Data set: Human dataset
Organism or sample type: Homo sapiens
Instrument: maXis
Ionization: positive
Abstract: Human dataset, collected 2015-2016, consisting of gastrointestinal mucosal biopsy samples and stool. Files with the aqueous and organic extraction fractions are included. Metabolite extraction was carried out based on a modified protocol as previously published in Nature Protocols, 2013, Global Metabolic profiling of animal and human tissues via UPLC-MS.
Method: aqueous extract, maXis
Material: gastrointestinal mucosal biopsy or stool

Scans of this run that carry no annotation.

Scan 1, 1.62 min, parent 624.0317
Very strong: 622.0279
Medium: 540.0042
Weak: 477.9883,558.0142

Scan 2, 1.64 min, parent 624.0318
Very strong: 622.0284
Medium: 540.0042
Weak: 477.9877,558.0148

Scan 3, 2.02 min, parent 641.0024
Very strong: 602.0212
Strong: 393.9615
Medium: 226.9845,270.9233,279.9900,475.9801,541.9752,562.0099,603.0206,622.0034

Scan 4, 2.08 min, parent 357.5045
Very strong: 163.0386
Medium: 117.0339,135.0432,145.0299,164.0400,165.0473,179.1441,219.0963,247.9070,254.8011

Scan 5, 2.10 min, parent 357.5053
Very strong: 163.0386
Strong: 145.0277,164.0437
Medium: 107.0461,117.0381,119.0830,135.0426,146.0304,172.0658,252.0226

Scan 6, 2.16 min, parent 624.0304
Very strong: 622.0281
Medium: 540.0046
Weak: 477.9869,558.0147

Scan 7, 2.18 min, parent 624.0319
Very strong: 622.0283
Medium: 540.0051
Weak: 393.9690,477.9882,558.0159

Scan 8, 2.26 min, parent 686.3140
Very strong: 398.2372,686.3070
Strong: 174.0606,244.1645,622.0206,623.0319
Medium: 155.0826,226.1540,245.1829,540.0060

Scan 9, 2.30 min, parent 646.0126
Very strong: 644.0073
Medium: 124.0420,195.0746,254.1279,366.9399,431.4560,490.9897,507.8860,574.6021,586.3015

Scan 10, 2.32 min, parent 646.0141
Very strong: 644.0049
Medium: 153.0652,379.2099,379.3649,536.1992,550.2491,555.7905,558.0073,603.0131,610.3442

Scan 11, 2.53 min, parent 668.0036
Very strong: 622.0275
Strong: 623.0280
Medium: 430.7242,540.0067,558.0146,561.6705,624.0325
Weak: 170.0874,477.9745,648.9778

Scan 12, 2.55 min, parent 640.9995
Very strong: 602.0198
Medium: 146.0246,246.0085,289.9442,483.3155,519.9861,538.0137,543.6395,582.0157,589.8098

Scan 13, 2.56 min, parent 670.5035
Very strong: 622.0297
Strong: 623.0364
Medium: 130.0853,223.1507,266.1226,361.7088,539.9874,540.9959,602.0146,624.0371

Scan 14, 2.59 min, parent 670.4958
Very strong: 622.0228
Strong: 623.0330
Medium: 285.1520,307.9843,402.1808,480.4933,558.1528,586.4459,602.0393,664.8364

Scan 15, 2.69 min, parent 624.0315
Very strong: 622.0277
Medium: 477.9891,540.0051
Weak: 393.9697,475.9931,558.0162,624.0298

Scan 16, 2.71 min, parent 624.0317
Very strong: 622.0280
Medium: 540.0042
Weak: 475.9932,477.9880,558.0151

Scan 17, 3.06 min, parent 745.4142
Very strong: 745.4186
Medium: 248.1215,253.1604,399.2268,486.2575,515.5214,617.3504,622.0320,705.9460,724.0009

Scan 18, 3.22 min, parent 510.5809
Very strong: 136.0741
Strong: 110.0711,175.1185,209.0994,304.1595,337.1963,488.2811
Medium: 201.0850,417.2412,489.2812

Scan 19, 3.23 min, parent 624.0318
Very strong: 622.0283
Medium: 540.0035
Weak: 477.9876,558.0158

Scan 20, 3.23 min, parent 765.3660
Very strong: 110.0715,695.9603,765.3708
Strong: 164.1139,337.1949,602.0258,651.7919,687.3217,716.3310,722.9810

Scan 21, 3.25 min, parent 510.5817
Very strong: 136.0753
Strong: 110.0711,175.1191,337.1974,417.2469,488.2824
Medium: 173.0903,209.1033,266.1228,408.2357

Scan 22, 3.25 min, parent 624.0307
Very strong: 622.0282
Medium: 477.9877,540.0042
Weak: 558.0146

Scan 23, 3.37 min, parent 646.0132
Very strong: 644.0097
Medium: 58.9600,138.0579,175.1101,278.9153,367.2105,442.2375,509.5736,528.2212,567.5772

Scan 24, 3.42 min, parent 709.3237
Very strong: 244.1266
Medium: 169.0974,198.1200,245.1296,343.0715,542.7119,548.6627,565.1380,613.3221,634.3080

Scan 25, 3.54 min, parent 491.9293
Very strong: 129.1011,244.1669
Strong: 187.1067,203.0641,226.1562,283.1391,290.0931,301.1529,357.2486,414.2325

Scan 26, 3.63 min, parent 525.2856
Very strong: 525.2841
Medium: 129.1019,136.0707,185.1689,197.1664,203.1180,221.1273,244.1682,257.2022,272.0898

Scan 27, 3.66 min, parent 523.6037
Very strong: 129.1025,244.1625
Strong: 120.0776,154.0493,187.0695,189.0816,213.0785,217.0835,431.2451,484.2942

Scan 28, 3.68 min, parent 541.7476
Very strong: 209.1014,212.1004
Strong: 110.0699,136.0896,166.0615,192.0773,308.1707,351.2018,467.1790,538.2276

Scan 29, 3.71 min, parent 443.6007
Very strong: 129.1028
Strong: 140.0692,143.1165,171.1150,185.0990,228.1346,313.2248,337.2171,382.2109
Medium: 147.1107

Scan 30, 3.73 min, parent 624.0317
Very strong: 622.0288
Medium: 540.0052
Weak: 475.9924,477.9884,558.0156

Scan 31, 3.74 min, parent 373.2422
Very strong: 157.1325
Strong: 132.1026,143.1180,185.1263,189.1206,197.1292,247.9237,267.9439,270.9705,312.1901

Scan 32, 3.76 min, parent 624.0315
Very strong: 622.0281
Medium: 477.9879,540.0050
Weak: 393.9688,558.0153

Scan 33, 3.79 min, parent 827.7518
Very strong: 129.1014
Strong: 226.1176,244.1286
Medium: 183.1494,187.0719,213.0852,240.1311,313.1863,355.1605,544.2003

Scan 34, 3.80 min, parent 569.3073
Very strong: 569.3110
Strong: 110.0712
Medium: 120.0808,129.1031,183.1480,280.0998,303.9287,394.1154,444.0180,489.2710

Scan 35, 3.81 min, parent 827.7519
Very strong: 129.1013
Strong: 226.1190
Medium: 183.1499,211.1397,213.0859,217.0832,240.1324,244.1308,258.1470,313.1853

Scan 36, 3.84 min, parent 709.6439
Very strong: 129.1021
Strong: 240.1332,244.1255
Medium: 102.0529,185.0922,213.0847,217.0805,226.1185,258.1084,585.2468

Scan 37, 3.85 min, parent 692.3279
Very strong: 602.0176
Strong: 129.1028,692.3236
Medium: 102.0563,278.1096,519.9977,540.0127,585.2851,650.9667,668.0189

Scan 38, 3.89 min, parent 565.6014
Very strong: 129.1007
Strong: 240.1331,344.1277
Medium: 102.0564,185.0887,209.0965,213.0848,226.1186,262.1403,373.1651

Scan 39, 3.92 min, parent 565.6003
Very strong: 129.1019
Strong: 130.0861,213.0831,226.1173,240.1317,247.0799
Medium: 185.0893,195.0794,216.1385,409.2055

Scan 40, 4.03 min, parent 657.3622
Very strong: 657.3663
Medium: 129.1024,136.0751,169.1000,195.1163,201.1165,284.0888,340.1256,538.1502,602.0386

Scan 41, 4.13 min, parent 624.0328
Very strong: 622.0286
Medium: 540.0049
Weak: 393.9701,477.9877,558.0143

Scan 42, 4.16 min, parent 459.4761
Very strong: 110.0703,136.0757
Strong: 120.0805,137.0778,166.0593,192.0992,235.1173,237.1221,285.1348
Medium: 400.1557

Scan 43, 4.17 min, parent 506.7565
Very strong: 129.1014
Strong: 104.0502,180.1106,185.0887,203.0829,213.0835,215.1378,226.1178,240.1325
Medium: 247.0806

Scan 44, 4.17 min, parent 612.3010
Very strong: 237.1231
Strong: 110.0710,136.0752,207.1192,235.1176,238.1238,265.1167
Medium: 120.0788,416.7062,463.2029

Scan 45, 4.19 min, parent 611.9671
Very strong: 237.1232
Strong: 110.0708,136.0770,235.1213,238.1248
Medium: 120.0811,185.0921,265.1182,285.1369,589.3340

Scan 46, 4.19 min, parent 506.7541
Very strong: 129.1015
Strong: 203.0811,213.0855,215.1416,226.1189,242.1345
Medium: 120.0792,139.0841,227.0625,356.1550

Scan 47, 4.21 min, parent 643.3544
Very strong: 187.1414,197.1314,199.1055,602.0157
Strong: 153.0996,157.0925,171.1094,173.1312,201.1236,372.2043

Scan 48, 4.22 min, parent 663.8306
Very strong: 229.1533,622.0302
Strong: 158.1003,203.1186,602.0176
Medium: 132.1005,204.1204,209.0959,288.1273,550.2512

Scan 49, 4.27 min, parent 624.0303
Very strong: 622.0280
Medium: 540.0051
Weak: 477.9878,558.0138

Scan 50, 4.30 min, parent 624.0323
Very strong: 622.0291
Medium: 540.0049
Weak: 477.9884,558.0159

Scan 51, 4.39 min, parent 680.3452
Very strong: 622.0286
Strong: 183.1431,201.1224,621.3231
Medium: 156.0746,157.0950,157.1342,187.1049,221.0942,229.1552

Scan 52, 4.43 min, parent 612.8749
Very strong: 215.1381
Strong: 120.0793,165.1020
Medium: 110.0722,129.1023,215.1015,216.1427,286.1712,300.1915,327.2065

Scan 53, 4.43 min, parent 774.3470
Very strong: 273.0697,388.0956,501.1827
Strong: 158.0429,231.0582,298.1394,389.1051,473.1926,572.2214,622.0299

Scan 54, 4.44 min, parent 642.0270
Very strong: 602.0186
Strong: 115.0857,198.1210,200.1396,201.1236,226.1178,325.1900,412.2085,513.2674,546.2915

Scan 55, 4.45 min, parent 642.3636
Very strong: 226.1177,229.1173,325.1898,602.0225
Strong: 129.1021,201.1220,495.2519,518.3098,546.2985,603.0075

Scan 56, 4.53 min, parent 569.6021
Very strong: 237.1219
Strong: 110.0709,136.0750,235.1178,265.1156
Medium: 120.0800,166.0604,192.0999,238.1239,497.2104

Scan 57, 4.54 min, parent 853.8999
Very strong: 237.1239,853.8951
Strong: 216.0902,229.1189,235.1158,238.1207,265.1162,447.1902,647.8073
Medium: 648.3033

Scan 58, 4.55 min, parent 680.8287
Very strong: 622.0270
Strong: 187.1052,623.0268
Medium: 127.0876,192.9844,198.1313,215.1025,226.1183,356.1627,359.2002

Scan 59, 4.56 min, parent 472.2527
Very strong: 472.2555
Medium: 120.0755,203.1085,221.0776,362.1779,366.1322,391.6659,410.1225,412.0634,432.1095

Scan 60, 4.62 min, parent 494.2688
Very strong: 494.2664
Medium: 129.0999,141.1029,173.1510,195.0802,225.1592,242.1841,362.3605,491.2569,491.7599

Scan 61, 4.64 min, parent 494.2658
Very strong: 494.2693
Medium: 102.0523,129.0990,136.0720,168.1050,187.1445,250.9970,332.1202,491.2659,491.7651

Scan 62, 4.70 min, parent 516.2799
Very strong: 516.2792
Medium: 125.0326,129.0997,141.1053,144.0791,163.0388,200.1919,261.1464,358.1637,513.7712

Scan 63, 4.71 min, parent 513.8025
Very strong: 133.0858,185.0865,201.1187
Strong: 119.0462,144.0807,184.1219,231.1201,351.0543,379.2487,427.1963

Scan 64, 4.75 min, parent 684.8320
Very strong: 622.0290
Strong: 110.0697,120.0799,129.1034,136.0748,623.0326
Medium: 157.1325,185.1328,195.1165,456.2168

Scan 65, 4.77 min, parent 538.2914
Very strong: 538.2935
Medium: 110.0703,120.0815,136.0762,213.0849,229.1570,342.2246,411.1592,417.6536,484.8575

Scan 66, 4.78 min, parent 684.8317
Very strong: 622.0281
Strong: 110.0736
Medium: 129.1010,157.1281,158.1346,185.1299,343.1678,515.2958,540.0157,623.0322

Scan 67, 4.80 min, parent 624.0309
Very strong: 622.0283
Medium: 540.0054
Weak: 477.9875,558.0136

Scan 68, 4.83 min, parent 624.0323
Very strong: 622.0288
Medium: 540.0053
Weak: 393.9701,455.9869,475.9920,477.9891,558.0164,624.0320

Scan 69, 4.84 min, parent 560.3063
Very strong: 560.3024
Strong: 129.1016,136.0775,159.0762,183.1147,187.0984,213.0878,226.1508,312.1570,413.4262

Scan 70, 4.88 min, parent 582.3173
Very strong: 582.3185
Medium: 129.1005,133.0829,227.1046,259.1000,276.1570,319.2056,386.2533,480.2014,507.9848

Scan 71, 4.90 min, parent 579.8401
Very strong: 110.0676,120.0820,144.0784,166.0897,195.1053
Strong: 226.1515,227.1015,246.1586,393.9893,536.2638

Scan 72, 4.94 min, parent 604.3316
Very strong: 604.3303
Medium: 120.0805,166.0907,177.1042,236.1301,433.1732,470.2745,546.7951,601.3316,601.9945

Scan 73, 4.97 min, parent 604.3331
Very strong: 604.3250
Medium: 110.0686,133.0820,201.1278,308.1415,359.1667,416.1822,507.2896,517.2081,601.3323

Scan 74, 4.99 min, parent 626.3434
Very strong: 623.0302
Strong: 624.0285
Medium: 413.9695,477.9841,542.0089,626.3492
Weak: 394.9733,456.9875,478.9883,559.0169

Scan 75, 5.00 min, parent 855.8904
Very strong: 159.0911,160.0927,301.1558
Strong: 201.1260,245.1207,318.1824,319.1868,790.3375
Medium: 369.1865,685.3653

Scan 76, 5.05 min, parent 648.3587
Very strong: 648.3602
Medium: 120.0816,156.0766,195.0748,225.1026,265.1679,447.1694,645.0110,645.3300,646.3635

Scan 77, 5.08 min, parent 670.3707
Very strong: 622.0248,670.3647
Strong: 166.0903,623.0255
Medium: 120.0828,129.1010,143.1172,156.0802,227.1080,595.3077

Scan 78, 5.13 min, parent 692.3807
Very strong: 692.3906
Strong: 540.0045,582.0154,602.0200
Medium: 120.0799,477.9872,494.1794,583.0128,639.9853,670.8188

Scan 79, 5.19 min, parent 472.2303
Very strong: 206.0981,251.1206
Strong: 104.0520,120.0807,124.0775,171.1128,174.0689,279.1168
Medium: 199.1041,318.1670

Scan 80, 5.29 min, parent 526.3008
Very strong: 133.0829,177.1106
Strong: 102.0672,126.0406,146.0608,158.0645,199.0868,256.9441,375.9847,432.7884

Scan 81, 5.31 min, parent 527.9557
Very strong: 527.9576
Strong: 525.9502,526.2847
Medium: 129.1031,133.0857,174.0740,218.1008,233.0620,283.7827,393.2050

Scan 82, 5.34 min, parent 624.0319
Very strong: 622.0285
Medium: 477.9901,540.0045
Weak: 393.9706,475.9904,558.0154

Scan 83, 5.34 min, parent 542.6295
Very strong: 542.6312
Strong: 155.0935,177.1103,540.6176,540.9557
Medium: 120.0777,166.0831,239.1245,525.0592,526.1679

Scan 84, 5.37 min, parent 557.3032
Very strong: 557.3042
Strong: 129.1000,177.1123,188.1013,555.2986,555.6331
Medium: 120.0559,120.0814,166.0888,175.0918

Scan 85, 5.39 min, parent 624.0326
Very strong: 622.0293
Medium: 540.0061,558.0177
Weak: 393.9724,477.9900

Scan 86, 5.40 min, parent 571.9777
Very strong: 571.9799
Strong: 254.1411,570.3081
Medium: 111.0591,133.0862,144.0726,177.0977,317.2815,537.2520,569.9730

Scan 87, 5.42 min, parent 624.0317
Very strong: 622.0286
Medium: 477.9890,540.0055
Weak: 393.9708,475.9906,558.0152,624.0331

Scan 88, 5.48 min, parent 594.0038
Very strong: 343.1637,344.1676
Strong: 133.0836,166.0891
Medium: 124.0789,144.0743,177.1145,466.2244,591.3279,592.3181

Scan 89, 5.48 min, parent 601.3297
Very strong: 601.3333
Strong: 599.3307,599.6520
Medium: 133.0846,134.0896,146.0943,159.0896,166.0880,177.1116,397.2434

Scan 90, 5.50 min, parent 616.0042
Very strong: 616.0044
Strong: 133.0837,144.0746,614.0033,614.3386
Medium: 110.0703,129.1029,217.0744,349.1700,497.2015

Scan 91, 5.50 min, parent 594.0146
Very strong: 343.1613
Strong: 344.1668
Medium: 102.0642,133.0845,136.0728,177.1094,467.2379,541.2344,591.3109,592.3109

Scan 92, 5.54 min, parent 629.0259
Very strong: 124.0841,133.0853,166.0900
Strong: 134.0882,144.0753,161.0523,221.1396,294.1584,511.2058,601.8190

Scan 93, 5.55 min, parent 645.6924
Very strong: 645.6882
Strong: 166.0921,644.0101
Medium: 133.0846,144.0750,177.1109,509.4528,557.7960,643.3468,643.6853

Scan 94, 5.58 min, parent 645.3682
Very strong: 133.0827,645.3598
Strong: 102.0653,124.0809,129.0993,144.0733,166.0891,177.1114,643.3520,643.6874

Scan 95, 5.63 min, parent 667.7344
Very strong: 622.0312
Strong: 177.1136
Medium: 113.0711,124.0798,129.1047,133.0832,136.0732,146.0915,159.0886,215.1404

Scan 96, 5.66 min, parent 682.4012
Very strong: 622.0237
Strong: 102.0671,146.0921,623.0331
Medium: 110.0692,177.1149,224.1092,263.1055,265.1627,622.0869

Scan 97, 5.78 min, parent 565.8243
Very strong: 133.0847
Strong: 111.0402,146.0957,481.2445
Medium: 102.0693,129.0964,166.0893,183.0653,206.0463,217.0979

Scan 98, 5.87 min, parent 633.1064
Very strong: 133.0846,144.0772,166.0895,177.1102
Strong: 129.0995,188.1037,633.1001
Medium: 124.0789,168.1041,419.2280

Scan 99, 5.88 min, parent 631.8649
Very strong: 133.0864,144.0753
Strong: 120.0777,124.0805,146.0925,161.0460,166.0883,177.1100,221.1324,437.2302

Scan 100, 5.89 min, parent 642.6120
Very strong: 124.0800,133.0845,144.0758,602.0264
Strong: 102.0646,166.0901,168.1089,177.1112,188.1031,262.1252

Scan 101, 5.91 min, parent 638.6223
Very strong: 133.0848
Strong: 144.0751,146.0919,166.0883,177.1101,210.1139,221.1412,602.0251
Medium: 102.0664,263.1411

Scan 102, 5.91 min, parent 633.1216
Very strong: 133.0848
Strong: 102.0686,124.0811,177.1128,265.1595
Medium: 131.0589,144.0774,146.0928,166.0895,182.0557

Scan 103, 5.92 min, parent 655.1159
Very strong: 133.0855,144.0757,166.0876,177.1121,655.1133
Strong: 102.0659,124.0794,210.1127,221.1387,653.3553

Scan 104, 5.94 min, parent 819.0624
Very strong: 318.1638
Strong: 199.1080
Medium: 110.0721,120.0806,171.1127,203.1038,221.1136,300.1543,365.1918,466.2314

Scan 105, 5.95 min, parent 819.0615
Very strong: 318.1647
Strong: 120.0788,171.1123,199.1079,365.1949
Medium: 110.0701,221.1138,282.1471,337.1964,436.2293

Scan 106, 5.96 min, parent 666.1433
Very strong: 133.0847,622.0304
Strong: 102.0666,124.0798,144.0743,177.1117
Medium: 135.0990,155.0980,166.0879,221.1384

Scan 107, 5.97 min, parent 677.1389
Very strong: 133.0853
Strong: 102.0662,124.0791,144.0743,166.0898,177.1112,221.1377
Medium: 146.0925,155.0985,188.1048

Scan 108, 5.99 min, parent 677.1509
Very strong: 133.0853
Strong: 102.0659,124.0783,144.0766,166.0926,177.1113
Medium: 137.0530,146.0928,155.0986,221.1355

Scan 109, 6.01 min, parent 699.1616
Very strong: 102.0668,133.0851,144.0739,177.1125
Strong: 124.0786,146.0916,166.0881
Medium: 174.0716,188.1033,221.1336

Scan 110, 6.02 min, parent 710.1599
Very strong: 133.0857,177.1112
Strong: 102.0673,124.0793,144.0759,146.0918
Medium: 188.1016,210.1176,221.1369,232.1237

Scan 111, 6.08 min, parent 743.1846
Very strong: 133.0851,166.0899
Strong: 102.0663,124.0803,144.0759,177.1122,188.0999
Medium: 146.0925,155.0979,741.6634

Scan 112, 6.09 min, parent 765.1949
Very strong: 133.0852
Strong: 102.0663,124.0797,146.0915,155.0983,177.1119
Medium: 144.0771,166.0878,221.1369,232.1298

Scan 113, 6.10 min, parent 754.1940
Very strong: 133.0861,177.1110
Strong: 102.0663,124.0799,144.0748,146.0907,155.0961,166.0885,221.1347
Medium: 752.6614

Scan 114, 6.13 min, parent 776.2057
Very strong: 102.0663,133.0850,177.1119
Strong: 124.0798,144.0773,146.0935,155.0972,188.1039,221.1359
Medium: 232.1290

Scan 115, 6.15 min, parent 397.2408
Very strong: 115.9609,133.9685,315.1581,339.2234
Strong: 117.9614,128.9869,156.8957,311.1853,333.1622,350.9539

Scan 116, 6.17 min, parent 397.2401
Very strong: 115.9594
Strong: 144.0021,198.9410,250.9124,280.0836,283.0157,298.9654,327.9482,353.8943,381.2166

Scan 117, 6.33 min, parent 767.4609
Very strong: 133.0860,177.1120
Strong: 102.0669,124.0803,144.0760,146.0936,155.0950,166.0887,188.1029,765.6282

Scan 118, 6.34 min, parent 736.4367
Very strong: 133.0853,177.1109
Strong: 102.0658,124.0795,144.0763,166.0881,221.1369,232.1270
Medium: 146.0936,188.1000
